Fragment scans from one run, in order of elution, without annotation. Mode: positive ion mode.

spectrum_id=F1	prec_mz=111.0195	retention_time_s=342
m/z	RelativeIntensity
97.0092	100
100.0137	21
106.0112	21
88.0032	15
98.0038	12
107.0153	9
88.0227	7
87.0020	6
90.0130	6
79.9947	6

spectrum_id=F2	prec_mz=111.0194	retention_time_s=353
m/z	RelativeIntensity
97.0087	100
106.0129	49
88.0019	32
98.0048	18
100.0116	17
108.0104	12
88.0237	6

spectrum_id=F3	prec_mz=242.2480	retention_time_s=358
m/z	RelativeIntensity
242.2460	100
200.1948	8
225.1572	7
83.0490	7
192.9082	7
160.8783	6
84.0810	6
197.0095	6
214.0645	6
81.0696	5

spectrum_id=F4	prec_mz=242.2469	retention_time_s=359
m/z	RelativeIntensity
242.2476	100
225.1242	10
131.0864	7
188.1084	6
156.0621	6
181.1042	6
110.9757	6
221.1066	5
86.0956	5
141.0676	5

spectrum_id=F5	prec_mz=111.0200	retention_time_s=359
m/z	RelativeIntensity
106.0126	100
97.0089	55
88.0034	48
98.0056	41
107.0129	10
93.0000	6
104.9520	5
106.1056	5

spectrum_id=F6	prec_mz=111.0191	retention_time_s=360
m/z	RelativeIntensity
97.0080	100
106.0138	33
88.0033	27
98.0061	19
109.0160	19
107.0124	15
92.9996	6
87.0052	6
100.0170	5

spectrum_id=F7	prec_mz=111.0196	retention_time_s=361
m/z	RelativeIntensity
97.0089	100
106.0136	63
88.0028	42
89.0001	24
98.0087	22
107.0145	20
100.0109	10
109.0120	10
111.0211	8
78.9973	7

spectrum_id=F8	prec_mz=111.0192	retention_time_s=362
m/z	RelativeIntensity
97.0083	100
106.0151	61
88.0019	57
98.0066	17
89.0013	12
79.0008	9
97.9900	7
107.0104	5
108.8614	4

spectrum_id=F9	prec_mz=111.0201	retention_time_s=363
m/z	RelativeIntensity
97.0088	100
88.0025	40
106.0136	39
98.0074	23
89.0033	16
78.9987	14
79.9974	6
109.0190	6
107.1090	5
95.0489	5

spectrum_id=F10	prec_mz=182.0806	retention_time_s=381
m/z	RelativeIntensity
182.0826	100
164.0702	13
127.1287	12
160.0484	10
140.0561	10
153.1467	10
169.0593	8
161.0197	8
138.1162	7
99.0561	7

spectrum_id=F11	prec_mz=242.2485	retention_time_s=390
m/z	RelativeIntensity
242.2512	100
202.8545	9
184.8879	8
84.0804	7
95.0796	6
83.0856	6
212.9519	6
160.9455	5
226.1990	5
181.0977	5

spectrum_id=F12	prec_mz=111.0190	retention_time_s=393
m/z	RelativeIntensity
97.0084	100
106.0154	74
88.0036	57
98.0065	46
107.0131	28
100.0116	13
79.0157	12
89.0003	11
92.1303	6
78.9957	6

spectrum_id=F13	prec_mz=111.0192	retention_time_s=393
m/z	RelativeIntensity
97.0085	100
88.0038	58
106.0148	40
98.0081	20
107.0137	18
109.0164	10
109.0442	4
88.9962	4
93.0162	4

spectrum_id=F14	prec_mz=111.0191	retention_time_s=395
m/z	RelativeIntensity
97.0083	100
106.0140	78
88.0031	37
100.0123	11
107.0105	11
98.0103	9
109.0165	7
78.9961	7
89.0062	6
99.0024	5

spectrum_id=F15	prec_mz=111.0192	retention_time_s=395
m/z	RelativeIntensity
97.0092	100
106.0140	96
98.0072	39
88.0040	24
78.9977	20
107.0112	20
100.0136	8
87.0034	5
101.0076	5
105.9939	5

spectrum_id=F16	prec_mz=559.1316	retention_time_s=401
m/z	RelativeIntensity
559.1340	100
225.0410	10
357.0714	8
223.0674	5
295.0528	5
373.1027	4
248.9734	4
227.0318	4
162.8709	3
208.9158	3

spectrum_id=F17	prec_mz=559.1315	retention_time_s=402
m/z	RelativeIntensity
559.1332	100
301.2146	10
223.0632	7
373.0994	5
227.0331	4
358.0677	4
224.0657	4
299.0545	4
243.1098	3
252.0906	3

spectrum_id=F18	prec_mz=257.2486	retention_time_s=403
m/z	RelativeIntensity
257.2501	100
90.0643	19
83.0864	18
89.0589	18
85.0985	17
103.0785	16
97.0980	13
197.1368	12
104.0782	11
127.1474	11

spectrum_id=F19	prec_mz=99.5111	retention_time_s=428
m/z	RelativeIntensity
97.0078	100
98.0067	28
88.0019	25
89.0011	12
97.1331	8

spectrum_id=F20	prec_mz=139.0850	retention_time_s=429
m/z	RelativeIntensity
139.0866	100
121.0667	34
116.9758	23
115.9574	14
121.0446	12
80.0461	10

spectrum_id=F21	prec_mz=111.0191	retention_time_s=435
m/z	RelativeIntensity
97.0081	100
106.0129	68
88.0033	55
98.0061	31
100.0121	16
107.0107	11
111.0231	6
96.9761	5
107.0259	5
79.0011	4

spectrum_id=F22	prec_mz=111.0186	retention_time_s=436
m/z	RelativeIntensity
97.0086	100
106.0136	73
88.0034	58
89.0019	18
98.0075	7
91.0058	6
107.0097	5
83.9968	5
98.9952	5
101.0058	4

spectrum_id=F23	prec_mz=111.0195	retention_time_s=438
m/z	RelativeIntensity
97.0096	100
106.0136	60
88.0034	49
89.0026	21
98.0068	20
100.0125	10
78.9978	7
107.0115	6
109.0191	5

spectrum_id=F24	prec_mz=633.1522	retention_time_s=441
m/z	RelativeIntensity
633.1494	100
225.0423	10
167.0598	5
223.0589	5
373.0995	4
371.1030	4
299.0434	3
224.0569	3
300.0607	3
357.0745	3

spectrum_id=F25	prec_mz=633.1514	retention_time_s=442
m/z	RelativeIntensity
633.1489	100
357.0679	10
372.1053	8
223.0700	7
373.0906	7
225.0438	5
227.0375	5
282.0532	5
283.0321	4
371.0944	4

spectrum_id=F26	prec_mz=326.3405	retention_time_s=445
m/z	RelativeIntensity
326.3426	100
285.2773	39
267.2643	12
256.2638	8
324.3414	7
104.0562	6
105.0679	6
257.2700	6
279.9015	5
85.0987	5

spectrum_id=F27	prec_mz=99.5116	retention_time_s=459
m/z	RelativeIntensity
97.0082	100
88.0025	65
98.0058	19
87.0080	15
79.9968	14

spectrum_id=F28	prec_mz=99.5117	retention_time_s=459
m/z	RelativeIntensity
97.0081	100
87.9999	46
98.0078	26

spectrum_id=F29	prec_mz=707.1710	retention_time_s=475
m/z	RelativeIntensity
707.1688	100
299.0613	7
225.0417	6
373.0999	6
371.1013	6
357.0633	5
431.0810	5
372.1000	4
226.0457	4
359.0248	4

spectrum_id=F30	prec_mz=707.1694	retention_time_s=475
m/z	RelativeIntensity
707.1687	100
373.0993	20
447.1165	9
225.0435	6
371.0946	6
285.0102	5
298.0813	5
372.1032	5
301.0563	5
375.1136	5

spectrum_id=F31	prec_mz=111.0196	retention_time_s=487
m/z	RelativeIntensity
97.0092	100
88.0034	57
106.0145	34
98.0077	26
109.0186	19
107.0113	15
78.9973	7
84.9928	4

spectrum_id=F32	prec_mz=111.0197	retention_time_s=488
m/z	RelativeIntensity
97.0083	100
106.0140	76
88.0039	50
98.0057	20
107.0106	11
109.0191	8
108.0109	8
97.1123	7
87.0024	7
100.0111	6

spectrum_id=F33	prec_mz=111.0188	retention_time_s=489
m/z	RelativeIntensity
106.0145	100
97.0094	89
88.0043	24
98.0091	23
89.0006	11
111.0175	11
109.0152	11
100.0142	9
78.9980	9
107.0102	6

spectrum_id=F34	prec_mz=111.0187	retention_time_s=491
m/z	RelativeIntensity
106.0138	100
97.0089	99
88.0031	39
98.0060	27
89.0009	20
107.0130	15
108.0105	12
78.9963	9
100.0045	6
98.1169	5

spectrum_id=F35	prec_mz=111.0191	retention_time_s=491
m/z	RelativeIntensity
97.0088	100
106.0142	69
88.0028	39
98.0063	37
107.0108	21
78.9975	21
100.0131	14
109.0164	13
87.0024	7
89.0003	7

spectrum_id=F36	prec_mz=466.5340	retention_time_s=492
m/z	RelativeIntensity
466.5332	100
464.3133	2
298.3481	2
203.1410	2
163.9093	2
429.0297	2
85.1014	1
301.0612	1
242.2852	1
101.0480	1

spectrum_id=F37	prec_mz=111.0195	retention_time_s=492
m/z	RelativeIntensity
97.0081	100
106.0141	99
88.0042	31
98.0069	16
107.0119	10
109.0173	9
92.9538	8
88.9994	7
111.0177	6
78.9971	6

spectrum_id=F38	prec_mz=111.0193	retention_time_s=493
m/z	RelativeIntensity
97.0073	100
106.0141	81
88.0032	47
98.0056	36
78.9998	16
107.0098	13
109.0180	11
86.0216	7
98.9980	7
111.0209	7

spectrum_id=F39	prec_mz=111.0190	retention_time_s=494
m/z	RelativeIntensity
97.0081	100
88.0033	55
106.0134	39
107.0098	15
88.9984	5

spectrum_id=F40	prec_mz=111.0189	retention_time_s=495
m/z	RelativeIntensity
97.0085	100
88.0028	58
106.0145	42
98.0064	23
107.0116	18
89.0033	14
109.0161	9
79.9953	9
100.0074	8
87.0014	4

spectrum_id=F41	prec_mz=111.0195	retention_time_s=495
m/z	RelativeIntensity
97.0088	100
106.0137	67
107.0124	32
98.0064	29
88.0037	18
89.0019	14
109.0168	9
100.0129	9
78.9986	6
101.0107	5

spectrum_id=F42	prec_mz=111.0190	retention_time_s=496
m/z	RelativeIntensity
106.0135	100
97.0075	87
88.0030	29
98.0051	26
89.0012	22
107.0129	17
109.0149	11
83.9952	6
100.0108	6
97.0844	5

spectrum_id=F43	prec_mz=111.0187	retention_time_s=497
m/z	RelativeIntensity
97.0083	100
106.0139	73
88.0040	35
107.0120	28
98.0065	12
78.9989	6
100.0212	6
99.0086	5

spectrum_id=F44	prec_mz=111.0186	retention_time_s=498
m/z	RelativeIntensity
97.0082	100
106.0148	68
88.0026	38
98.0066	24
107.0109	19
89.0007	6
109.0179	5
97.1191	4

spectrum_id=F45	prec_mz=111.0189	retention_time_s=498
m/z	RelativeIntensity
106.0133	100
88.0031	88
97.0088	75
109.0164	41
107.0121	39
98.0045	32
78.9968	11
100.0108	9
92.0057	8
89.0004	8

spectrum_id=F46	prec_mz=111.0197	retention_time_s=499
m/z	RelativeIntensity
97.0092	100
106.0137	90
88.0031	60
98.0047	32
89.0012	19
107.0154	12
100.0384	6
99.0328	5
109.0152	5
100.0101	5

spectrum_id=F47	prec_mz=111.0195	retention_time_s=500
m/z	RelativeIntensity
97.0090	100
106.0138	58
88.0023	37
98.0055	19
107.0103	11
100.0141	8
78.9975	8

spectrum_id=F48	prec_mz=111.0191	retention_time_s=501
m/z	RelativeIntensity
106.0135	100
97.0082	81
88.0037	63
98.0064	18
107.0105	11
109.0203	10
78.9972	10
101.0133	9
79.9968	8
101.9451	4

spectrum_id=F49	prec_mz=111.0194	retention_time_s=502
m/z	RelativeIntensity
97.0082	100
106.0140	42
88.0011	38
107.0110	25
100.0133	10
109.0163	9
97.0355	6
98.0048	6
102.9539	5
89.0010	5

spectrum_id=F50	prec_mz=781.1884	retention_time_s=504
m/z	RelativeIntensity
781.1888	100
299.0609	14
373.0999	12
371.0992	11
356.0709	11
355.0721	11
297.0823	10
223.0621	8
372.0961	7
429.0918	7

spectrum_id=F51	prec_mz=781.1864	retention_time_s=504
m/z	RelativeIntensity
781.1863	100
371.0989	16
372.1033	15
373.0987	12
356.0704	11
447.1176	9
300.0634	9
299.0606	8
225.0447	8
355.0703	8

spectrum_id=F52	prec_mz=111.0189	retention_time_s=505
m/z	RelativeIntensity
97.0084	100
88.0018	81
106.0131	71
107.0107	36
98.0048	29
79.0044	14
109.0157	14
89.0013	13
96.0096	12
111.0153	12

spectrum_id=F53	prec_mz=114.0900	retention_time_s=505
m/z	RelativeIntensity
114.0900	100
108.0095	11
90.0024	10
109.0074	9
92.9434	7
86.0949	6
97.0845	5

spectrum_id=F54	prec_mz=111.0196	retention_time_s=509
m/z	RelativeIntensity
97.0087	100
106.0139	47
88.0032	36
98.0045	26
107.0060	13
109.0145	9
78.9971	5
99.0131	4
101.0076	4

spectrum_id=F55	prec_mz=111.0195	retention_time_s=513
m/z	RelativeIntensity
97.0088	100
106.0141	51
88.0028	22
98.0068	14
90.0061	6
107.0120	6
96.9615	5
105.9018	5
100.0124	5
103.9778	5

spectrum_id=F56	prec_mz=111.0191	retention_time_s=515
m/z	RelativeIntensity
97.0082	100
106.0141	59
88.0034	41
98.0071	33
107.0161	7
109.0186	6
78.9978	6
104.8466	6
92.9983	5
83.9375	4

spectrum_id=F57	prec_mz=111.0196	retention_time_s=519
m/z	RelativeIntensity
97.0087	100
88.0032	50
106.0124	35
98.0053	27
89.0032	9
108.0106	7
98.0905	6
78.9990	6
107.0136	6
98.0491	5

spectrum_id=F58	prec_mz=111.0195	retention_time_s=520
m/z	RelativeIntensity
97.0088	100
106.0133	56
88.0036	44
88.9995	23
98.0076	15
107.0135	13
100.0123	7
79.0000	6
111.0178	6
100.9931	5

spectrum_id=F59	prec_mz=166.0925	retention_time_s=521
m/z	RelativeIntensity
120.0796	100
166.0950	100
124.0851	45
123.0904	15
103.0468	14
139.1197	14
115.9426	10
139.0867	10
148.0784	6
125.0642	5

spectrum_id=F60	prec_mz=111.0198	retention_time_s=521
m/z	RelativeIntensity
97.0075	100
88.0020	84
106.0135	66
107.0094	17
98.0045	16
89.0012	9

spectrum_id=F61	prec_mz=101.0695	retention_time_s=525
m/z	RelativeIntensity
101.0692	100
98.0047	19
89.0126	17

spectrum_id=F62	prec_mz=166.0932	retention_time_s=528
m/z	RelativeIntensity
166.0971	100
124.0847	82
120.0781	80
125.0703	30
103.0513	19
93.0716	16
107.0586	15
139.0490	14
96.0795	12
149.0984	12

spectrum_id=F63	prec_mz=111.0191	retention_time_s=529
m/z	RelativeIntensity
97.0081	100
106.0154	67
88.0028	35
107.0142	15
109.0194	14
98.0063	13
100.0114	10
89.0067	7
96.0057	7
101.0064	6

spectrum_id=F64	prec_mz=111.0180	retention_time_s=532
m/z	RelativeIntensity
97.0086	100
106.0138	33
88.0023	32
107.0121	19
100.0140	8
98.0070	7
97.1290	5

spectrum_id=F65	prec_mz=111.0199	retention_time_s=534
m/z	RelativeIntensity
97.0092	100
106.0145	85
88.0027	63
98.0048	52
107.0112	41
78.9916	15
101.0076	10
100.0109	8
88.9990	8
109.0469	5

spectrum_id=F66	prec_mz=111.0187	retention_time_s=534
m/z	RelativeIntensity
97.0077	100
106.0136	96
88.0053	47
98.0060	45
107.0118	43
78.9926	18
101.0233	17
111.0198	16
93.9633	12
87.9343	10

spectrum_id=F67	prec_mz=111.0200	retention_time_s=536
m/z	RelativeIntensity
97.0078	100
106.0136	65
98.0074	31
88.0033	31
89.0006	21
107.0138	16
87.0035	13
78.9983	12
93.0024	9
92.0011	7

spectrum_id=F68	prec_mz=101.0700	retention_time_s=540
m/z	RelativeIntensity
101.0704	100
100.0741	15
101.0490	4

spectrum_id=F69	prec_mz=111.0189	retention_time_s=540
m/z	RelativeIntensity
106.0121	100
88.0025	96
97.0065	86
88.9997	48
98.0055	36

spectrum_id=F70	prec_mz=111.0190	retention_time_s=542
m/z	RelativeIntensity
97.0092	100
88.0039	41
106.0127	29
109.0178	14
107.0127	8
98.0066	7
87.9325	6
100.0070	5
87.0035	4

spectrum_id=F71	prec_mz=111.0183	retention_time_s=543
m/z	RelativeIntensity
97.0082	100
106.0142	32
88.0042	30
107.0136	21
98.0065	15
100.0198	10
88.9986	9
109.0199	7
97.0776	5

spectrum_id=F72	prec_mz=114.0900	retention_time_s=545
m/z	RelativeIntensity
114.0897	100
99.0004	9
95.0230	6
96.0817	6
79.0541	6
92.9433	4

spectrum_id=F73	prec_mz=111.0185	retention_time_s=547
m/z	RelativeIntensity
106.0137	100
97.0077	84
88.0026	40
98.0073	22
100.0122	14
88.9977	9

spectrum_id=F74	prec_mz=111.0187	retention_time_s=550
m/z	RelativeIntensity
97.0081	100
106.0142	59
88.0027	53
107.0112	43
98.0059	28
78.9985	18
109.0212	15

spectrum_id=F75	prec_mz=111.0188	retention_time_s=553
m/z	RelativeIntensity
97.0084	100
106.0140	47
98.0062	14
87.0049	9
83.0603	8
78.9979	8
88.0014	8

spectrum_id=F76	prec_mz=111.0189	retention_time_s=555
m/z	RelativeIntensity
97.0088	100
106.0122	48
107.0131	31
88.0021	30
89.0021	21
104.0706	17
98.0997	15
87.0036	14
101.0102	12
109.0188	8

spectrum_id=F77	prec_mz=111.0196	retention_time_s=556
m/z	RelativeIntensity
97.0088	100
106.0152	78
88.0023	56
109.0196	42
87.0047	16
98.0080	13
97.0370	12
87.9734	11
100.0074	11

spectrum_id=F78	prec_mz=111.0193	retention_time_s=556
m/z	RelativeIntensity
97.0078	100
106.0107	25
89.0021	21
107.0095	13
100.1328	12
88.0006	12
109.0187	12
100.0128	8
87.9876	7
98.0056	7

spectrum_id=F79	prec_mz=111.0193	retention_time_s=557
m/z	RelativeIntensity
106.0131	100
97.0092	98
88.0014	51
107.0123	48
88.9999	14
108.0257	13
78.9982	10
84.9937	9

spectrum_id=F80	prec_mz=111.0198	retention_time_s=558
m/z	RelativeIntensity
97.0079	100
106.0135	60
88.0038	43
98.0045	8
111.0162	8
79.9960	8
101.0137	7
89.0082	6
91.9869	6
107.0108	6

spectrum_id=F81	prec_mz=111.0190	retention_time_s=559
m/z	RelativeIntensity
97.0093	100
106.0152	97
98.0052	38
88.0041	26
79.0051	12
100.0146	10
105.9470	7

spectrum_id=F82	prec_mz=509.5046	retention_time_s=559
m/z	RelativeIntensity
254.2494	100
282.2817	95
271.2758	57
509.5074	51
299.3056	36
281.2975	29
253.2650	16
283.2803	16
255.2521	15
272.2809	10

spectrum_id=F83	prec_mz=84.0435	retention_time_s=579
m/z	RelativeIntensity
84.0438	100
83.0587	13

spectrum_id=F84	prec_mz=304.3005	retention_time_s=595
m/z	RelativeIntensity
304.3019	100
91.0515	37
212.2386	19
302.3050	14
135.0666	9
203.1333	7
109.0546	6
200.0572	5
92.0493	5
157.1015	5

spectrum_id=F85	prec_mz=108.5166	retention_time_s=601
m/z	RelativeIntensity
97.0075	100
106.0150	97
88.0042	72
96.0078	40
100.0147	26
74.9321	21
98.0073	21
94.9446	15

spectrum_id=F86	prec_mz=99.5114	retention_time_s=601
m/z	RelativeIntensity
97.0084	100
88.0035	37
98.0063	13
89.0022	12
78.9985	5

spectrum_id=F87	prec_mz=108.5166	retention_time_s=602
m/z	RelativeIntensity
87.0037	100
96.0083	76
97.0090	55
106.0135	42
98.0100	38
88.0036	31
86.0031	9
101.0136	8
87.9425	6
107.0144	5

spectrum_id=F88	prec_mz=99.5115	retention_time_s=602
m/z	RelativeIntensity
97.0085	100
88.0029	38
98.0064	17
87.0021	4

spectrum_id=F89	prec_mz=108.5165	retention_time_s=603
m/z	RelativeIntensity
87.0032	100
96.0083	78
105.0133	19
97.0078	16
98.0109	13
77.9969	10
95.0097	8
86.0056	8
99.9461	8
106.0139	7

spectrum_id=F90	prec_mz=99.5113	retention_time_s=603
m/z	RelativeIntensity
97.0087	100
87.0031	38
88.0035	36
96.0077	33
98.0061	25
78.9986	4

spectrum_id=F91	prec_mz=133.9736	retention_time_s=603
m/z	RelativeIntensity
133.9746	100
115.9610	80
74.9350	54
84.9573	52
123.9681	40
128.9642	14
92.9571	11
94.9417	11
129.9285	11
110.9109	9

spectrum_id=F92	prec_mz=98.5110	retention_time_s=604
m/z	RelativeIntensity
96.0082	100
87.0025	99
97.0098	24
88.0029	15
86.0057	8
77.9982	7

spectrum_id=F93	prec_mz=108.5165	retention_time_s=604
m/z	RelativeIntensity
87.0031	100
96.0083	75
77.9974	12
105.0132	10
86.0058	9
95.0111	8

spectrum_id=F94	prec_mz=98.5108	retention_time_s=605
m/z	RelativeIntensity
87.0028	100
96.0079	82
97.0077	15
77.9972	13
88.0035	7
86.0047	5
95.0104	4
90.9466	4

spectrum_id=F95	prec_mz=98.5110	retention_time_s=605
m/z	RelativeIntensity
87.0031	100
96.0083	93
77.9974	7
86.0061	6
90.9458	5
97.0079	4

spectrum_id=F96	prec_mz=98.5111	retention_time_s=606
m/z	RelativeIntensity
87.0032	100
96.0084	71
97.0086	7
77.9977	7
86.0059	5
90.9452	5

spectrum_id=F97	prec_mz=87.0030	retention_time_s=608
m/z	RelativeIntensity
87.0000	100
77.0010	55

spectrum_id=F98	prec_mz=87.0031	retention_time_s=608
m/z	RelativeIntensity
86.0058	100
87.0008	11
86.0278	8
85.7949	6

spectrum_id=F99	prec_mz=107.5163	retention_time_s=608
m/z	RelativeIntensity
86.0049	100
95.0105	83
87.0020	24
77.0001	22
88.9320	13
96.0095	12
84.0143	8
88.0054	8
104.0144	8
98.0928	7

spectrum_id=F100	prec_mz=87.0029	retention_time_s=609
m/z	RelativeIntensity
87.0022	100
76.9945	30

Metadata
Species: Enterococcus durans
MS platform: maXis 4G
Run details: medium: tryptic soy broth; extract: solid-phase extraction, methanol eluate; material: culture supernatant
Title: AMG Bloom Attack
